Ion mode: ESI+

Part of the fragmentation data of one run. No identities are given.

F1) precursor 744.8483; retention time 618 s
<peaks>
1) 725.499|19
2) 725.835|17
3) 726.167|29
4) 740.498|8
5) 740.844|83
6) 741.176|100
7) 741.509|47
8) 741.845|12
9) 742.534|13
10) 744.845|77
</peaks>

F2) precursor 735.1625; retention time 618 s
<peaks>
1) 186.124|16
2) 206.140|19
3) 267.173|22
4) 273.186|18
5) 496.337|22
6) 547.375|16
7) 679.464|16
8) 731.497|33
9) 733.523|24
10) 735.160|100
</peaks>

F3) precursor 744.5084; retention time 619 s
<peaks>
1) 725.500|14
2) 725.834|14
3) 726.154|9
4) 740.508|96
5) 740.842|100
6) 741.171|84
7) 741.508|29
8) 741.842|11
9) 742.520|8
10) 744.501|52
</peaks>

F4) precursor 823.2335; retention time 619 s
<peaks>
1) 175.136|7
2) 679.441|6
3) 818.893|17
4) 819.237|21
5) 819.585|19
6) 820.076|11
7) 820.543|7
8) 821.228|11
9) 821.581|15
10) 823.232|100
</peaks>

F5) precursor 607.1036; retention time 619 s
<peaks>
1) 115.113|56
2) 173.155|63
3) 243.176|100
4) 247.168|37
5) 266.852|51
6) 272.184|33
7) 285.863|53
8) 576.205|35
9) 603.906|55
10) 607.101|34
</peaks>

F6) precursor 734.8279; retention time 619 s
<peaks>
1) 115.075|19
2) 215.144|23
3) 273.183|29
4) 331.216|17
5) 379.747|18
6) 505.338|18
7) 723.490|19
8) 731.152|36
9) 731.481|18
10) 734.828|100
</peaks>

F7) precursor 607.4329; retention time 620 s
<peaks>
1) 81.033|100
2) 117.096|64
3) 135.002|56
4) 521.220|68
5) 564.118|61
6) 565.479|58
7) 577.657|58
8) 589.573|50
9) 591.193|53
10) 603.940|55
</peaks>

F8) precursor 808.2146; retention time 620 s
<peaks>
1) 755.526|10
2) 760.190|10
3) 803.881|24
4) 804.214|72
5) 804.542|74
6) 804.875|10
7) 805.166|14
8) 805.554|13
9) 806.560|24
10) 808.219|100
</peaks>

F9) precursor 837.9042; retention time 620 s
<peaks>
1) 417.246|7
2) 744.180|7
3) 759.506|9
4) 789.531|12
5) 818.561|9
6) 833.551|9
7) 834.236|8
8) 835.912|8
9) 836.247|15
10) 837.899|100
</peaks>

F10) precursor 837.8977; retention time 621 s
<peaks>
1) 173.081|7
2) 583.383|7
3) 740.196|7
4) 760.515|7
5) 789.217|6
6) 835.047|6
7) 835.573|12
8) 835.917|9
9) 836.232|8
10) 837.904|100
</peaks>

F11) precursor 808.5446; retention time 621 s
<peaks>
1) 748.077|12
2) 789.211|17
3) 789.531|16
4) 804.216|33
5) 804.556|35
6) 804.891|14
7) 805.557|21
8) 806.591|25
9) 806.891|26
10) 808.549|100
</peaks>

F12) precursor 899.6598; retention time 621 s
<peaks>
1) 852.908|41
2) 867.590|36
3) 895.599|30
4) 895.947|30
5) 896.270|52
6) 896.606|30
7) 896.939|36
8) 897.194|33
9) 898.100|46
10) 899.664|100
</peaks>

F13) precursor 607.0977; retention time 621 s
<peaks>
1) 115.113|81
2) 173.157|100
3) 185.134|54
4) 214.157|60
5) 272.200|60
6) 301.719|44
7) 330.236|70
8) 547.387|43
9) 603.419|44
10) 605.066|67
</peaks>

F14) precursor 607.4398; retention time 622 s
<peaks>
1) 117.093|44
2) 135.007|44
3) 173.156|65
4) 214.152|63
5) 215.145|51
6) 243.177|100
7) 272.218|51
8) 301.219|60
9) 604.430|64
10) 605.406|67
</peaks>

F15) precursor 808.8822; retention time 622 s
<peaks>
1) 759.516|22
2) 760.192|13
3) 760.530|11
4) 789.214|13
5) 804.584|12
6) 805.138|17
7) 806.061|27
8) 806.577|12
9) 807.123|14
10) 808.885|100
</peaks>

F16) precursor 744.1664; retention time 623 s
<peaks>
1) 725.503|11
2) 725.834|12
3) 726.168|18
4) 740.170|50
5) 740.504|100
6) 740.840|85
7) 741.175|48
8) 741.512|16
9) 741.840|11
10) 744.170|77
</peaks>

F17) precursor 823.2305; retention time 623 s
<peaks>
1) 547.853|5
2) 760.187|4
3) 818.865|4
4) 819.223|4
5) 819.565|4
6) 821.071|5
7) 821.240|6
8) 821.467|5
9) 821.547|4
10) 823.227|100
</peaks>

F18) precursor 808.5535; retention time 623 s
<peaks>
1) 759.508|12
2) 788.869|13
3) 804.238|10
4) 804.548|32
5) 804.885|23
6) 805.567|11
7) 805.873|12
8) 806.592|14
9) 806.895|10
10) 808.552|100
</peaks>

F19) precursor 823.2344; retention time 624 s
<peaks>
1) 101.099|6
2) 115.072|4
3) 415.279|4
4) 429.289|4
5) 774.501|5
6) 819.579|7
7) 820.079|6
8) 820.580|5
9) 821.580|8
10) 823.230|100
</peaks>

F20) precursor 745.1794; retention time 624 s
<peaks>
1) 175.132|4
2) 344.896|3
3) 725.823|5
4) 725.867|4
5) 726.162|4
6) 741.182|4
7) 741.508|4
8) 743.186|4
9) 743.526|9
10) 745.178|100
</peaks>

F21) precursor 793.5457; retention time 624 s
<peaks>
1) 740.165|11
2) 774.190|10
3) 774.521|12
4) 789.206|26
5) 789.539|69
6) 789.603|12
7) 789.872|100
8) 790.214|23
9) 791.535|15
10) 793.544|55
</peaks>

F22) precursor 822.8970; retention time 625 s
<peaks>
1) 554.424|9
2) 706.134|10
3) 804.213|7
4) 818.646|9
5) 818.894|14
6) 819.075|8
7) 819.554|14
8) 820.569|11
9) 820.602|9
10) 822.892|100
</peaks>

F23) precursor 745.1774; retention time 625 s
<peaks>
1) 447.293|2
2) 725.493|5
3) 725.836|3
4) 726.166|2
5) 741.167|3
6) 741.506|2
7) 741.857|2
8) 743.183|2
9) 743.516|4
10) 745.179|100
</peaks>

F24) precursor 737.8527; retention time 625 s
<peaks>
1) 99.082|35
2) 247.831|23
3) 325.213|28
4) 466.296|21
5) 734.026|22
6) 734.830|93
7) 735.165|100
8) 735.498|95
9) 735.829|40
10) 736.157|26
</peaks>

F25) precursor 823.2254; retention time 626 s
<peaks>
1) 409.276|8
2) 745.179|9
3) 759.861|8
4) 779.337|6
5) 819.082|11
6) 819.547|7
7) 820.543|7
8) 821.242|21
9) 821.576|19
10) 823.227|100
</peaks>

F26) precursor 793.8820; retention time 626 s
<peaks>
1) 736.503|12
2) 774.191|23
3) 774.533|35
4) 789.545|28
5) 789.871|74
6) 790.199|17
7) 790.406|13
8) 790.548|17
9) 792.049|20
10) 793.879|100
</peaks>

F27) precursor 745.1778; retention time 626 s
<peaks>
1) 101.096|2
2) 496.335|2
3) 563.380|2
4) 725.493|3
5) 737.498|3
6) 741.169|3
7) 741.502|2
8) 743.193|4
9) 743.526|6
10) 745.179|100
</peaks>

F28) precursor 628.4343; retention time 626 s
<peaks>
1) 117.960|11
2) 185.135|13
3) 239.094|11
4) 310.292|11
5) 505.312|13
6) 507.018|12
7) 609.099|13
8) 625.532|13
9) 626.671|15
10) 628.435|100
</peaks>

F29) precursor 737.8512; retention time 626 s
<peaks>
1) 81.028|15
2) 117.091|19
3) 186.127|32
4) 389.248|18
5) 583.393|17
6) 612.924|16
7) 734.827|82
8) 735.162|100
9) 735.495|74
10) 735.835|21
</peaks>

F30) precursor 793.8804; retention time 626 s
<peaks>
1) 763.873|8
2) 774.183|9
3) 774.527|8
4) 774.861|7
5) 789.569|8
6) 789.875|22
7) 790.203|16
8) 791.549|10
9) 792.223|8
10) 793.877|100
</peaks>
